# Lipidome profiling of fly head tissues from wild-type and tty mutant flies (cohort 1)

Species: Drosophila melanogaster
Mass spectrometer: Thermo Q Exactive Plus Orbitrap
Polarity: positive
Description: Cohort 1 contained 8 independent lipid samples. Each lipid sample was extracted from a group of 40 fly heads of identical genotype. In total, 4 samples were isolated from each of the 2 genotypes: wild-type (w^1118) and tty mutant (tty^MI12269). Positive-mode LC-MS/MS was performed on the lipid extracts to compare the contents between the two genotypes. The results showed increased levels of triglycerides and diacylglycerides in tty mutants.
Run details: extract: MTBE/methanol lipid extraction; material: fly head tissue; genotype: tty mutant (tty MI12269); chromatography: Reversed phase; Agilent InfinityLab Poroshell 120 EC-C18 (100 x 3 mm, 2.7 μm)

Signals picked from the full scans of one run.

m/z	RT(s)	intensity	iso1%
625.560	867	1.1e6	-
774.601	868	3.4e6	51
600.520	868	1.0e6	43
640.588	870	1.8e6	47
612.556	871	6.6e7	42
313.274	871	3.1e6	22
617.511	871	1.8e6	-
596.534	871	7.4e5	-
339.289	871	3.3e6	27
577.520	872	3.5e6	40
595.530	872	1.8e6	-
618.515	872	7.4e5	-
615.566	873	9.4e5	-
654.568	873	6.9e5	51
626.535	873	1.2e7	43
907.260	873	9.8e5	82
782.650	874	7.5e5	-
734.607	874	1.7e6	-
600.557	874	7.1e5	39
906.259	875	1.1e6	-
638.572	876	1.4e7	43
614.536	876	8.0e5	40
735.610	876	7.7e5	31
761.625	876	1.6e6	26
593.598	877	7.1e5	41
626.572	878	4.7e6	43
652.551	879	4.9e6	43
700.551	879	4.0e6	52
760.622	879	3.1e6	-
746.472	879	1.7e6	63
371.316	879	1.1e6	28
548.504	881	4.3e6	36
640.551	883	2.1e6	44
678.567	883	9.9e5	43
784.666	883	9.6e5	-
599.504	883	8.7e5	47
614.572	886	1.5e6	46
666.567	887	2.0e6	46
628.552	887	1.2e6	46
640.588	888	3.4e6	42
648.641	888	7.4e5	45
654.567	891	1.4e7	44
692.583	891	1.6e6	52
642.567	891	1.2e6	43
680.583	894	4.6e6	47
851.538	894	9.6e5	-
850.535	896	1.5e6	-
338.342	896	8.6e5	-
668.583	897	6.0e6	44
726.661	897	7.0e5	-
656.583	899	1.5e7	44
808.703	899	6.9e5	-
706.598	899	3.2e6	54
740.677	899	7.8e5	-
694.598	901	6.4e6	48
710.630	902	8.8e5	-
682.598	903	2.9e7	47
752.676	904	1.3e6	-
670.599	906	5.5e6	45
720.613	906	3.8e6	47
766.692	906	1.8e6	-
732.614	906	8.7e5	53
736.646	906	8.5e5	-
753.680	906	7.7e5	-
752.640	906	6.9e5	-
814.671	906	3.3e6	59
778.692	906	1.3e6	65
708.614	907	3.1e7	50
767.695	907	9.5e5	-
954.597	908	8.5e5	79
696.614	910	1.8e7	47
792.708	910	1.6e6	53
712.645	910	1.6e6	55
736.635	910	1.4e6	11
744.592	910	1.3e6	-
746.629	910	6.9e5	52
689.569	911	1.0e6	45
745.595	913	7.9e5	-
684.614	914	8.5e7	47
722.629	914	1.5e7	50
734.629	914	1.4e7	51
768.707	914	6.9e6	54
754.692	914	4.4e6	55
738.661	914	1.2e6	70
439.378	914	1.2e6	31
818.723	914	7.2e5	60
760.645	915	2.9e6	-
710.629	917	1.1e8	48
780.707	917	5.5e6	59
761.648	917	1.6e6	-
713.637	918	2.2e6	13
715.584	918	1.1e6	51
465.394	919	6.9e5	34
698.630	920	2.2e7	50
794.723	920	8.4e6	55
748.645	920	5.9e6	49
786.660	920	9.4e5	53
807.726	920	2.3e6	-
739.653	922	2.0e6	-
736.645	922	9.2e7	52
724.645	922	3.3e7	51
820.739	922	5.4e6	58
806.723	922	4.2e6	-
774.660	922	2.0e6	51
832.739	922	1.5e6	58
847.758	922	1.2e6	-
741.600	922	9.4e5	54
762.660	923	4.1e7	53
846.754	924	2.0e6	-
740.676	924	1.3e6	63
712.645	926	1.5e8	48
750.660	926	2.0e7	52
782.723	926	9.4e6	55
717.600	926	1.1e6	47
468.413	926	1.0e6	-
796.739	927	1.5e7	54
789.679	927	6.6e6	24
766.692	927	1.4e6	64
788.676	928	1.3e7	-
467.410	928	3.1e6	-
778.681	928	1.4e6	-
798.745	929	2.5e6	-
743.616	930	1.2e6	55
793.712	931	8.0e5	-
738.661	932	1.9e8	51
776.676	932	1.1e7	57
808.739	932	1.0e7	55
726.661	932	2.7e7	49
822.754	932	1.7e7	54
834.754	932	7.1e6	-
767.684	932	4.5e6	-
814.692	932	2.7e6	52
493.425	932	2.1e6	28
764.676	934	1.8e8	53
835.758	934	4.5e6	-
728.668	934	3.5e6	-
769.632	934	1.1e6	57
802.692	936	4.3e6	58
876.792	936	1.1e6	-
790.692	936	1.0e8	-
752.676	936	3.9e7	55
812.655	936	1.2e7	64
848.770	936	1.1e7	62
860.770	936	4.0e6	57
795.628	936	1.5e6	66
793.700	938	3.0e6	-
791.695	938	5.8e7	-
874.786	938	5.3e6	64
755.685	938	1.1e6	15
795.647	938	7.2e5	56
886.786	939	9.0e5	60
778.692	940	4.1e7	53
816.707	940	3.5e7	57
811.758	940	4.4e6	31
900.801	940	1.4e6	60
740.676	942	1.1e8	51
804.707	943	1.7e7	57
824.770	943	1.1e7	63
810.754	943	7.5e6	-
842.723	943	5.6e6	57
743.686	943	2.7e6	16
495.441	943	2.5e6	36
766.692	944	2.5e8	52
850.786	944	2.1e7	-
836.770	944	1.4e7	63
521.457	944	2.4e6	40
771.647	944	1.4e6	48
821.744	944	7.7e5	-
851.789	946	1.3e7	-
797.663	946	1.1e6	-
795.716	948	7.2e6	-
868.740	948	8.0e5	-
862.786	948	1.0e7	64
792.708	950	2.2e8	55
876.801	950	1.7e7	66
754.693	950	1.2e7	50
796.720	950	1.1e6	-
547.472	950	1.1e6	48
830.723	950	4.0e6	54
783.716	951	1.4e6	23
888.801	952	6.5e6	58
818.723	953	1.6e8	58
902.817	954	9.3e6	65
780.708	954	5.0e7	54
823.678	954	8.2e5	54
844.739	955	6.7e7	57
928.833	955	2.9e6	-
914.817	955	1.9e6	70
856.738	955	7.4e5	-
806.723	955	5.5e7	57
809.732	956	1.7e6	15
832.738	957	1.8e7	61
838.786	957	3.1e6	63
929.836	957	1.6e6	-
852.802	958	4.4e6	56
768.708	958	3.6e7	54
870.754	958	9.0e6	59
835.748	958	8.1e5	-
800.682	958	7.0e5	40
864.801	959	1.6e7	59
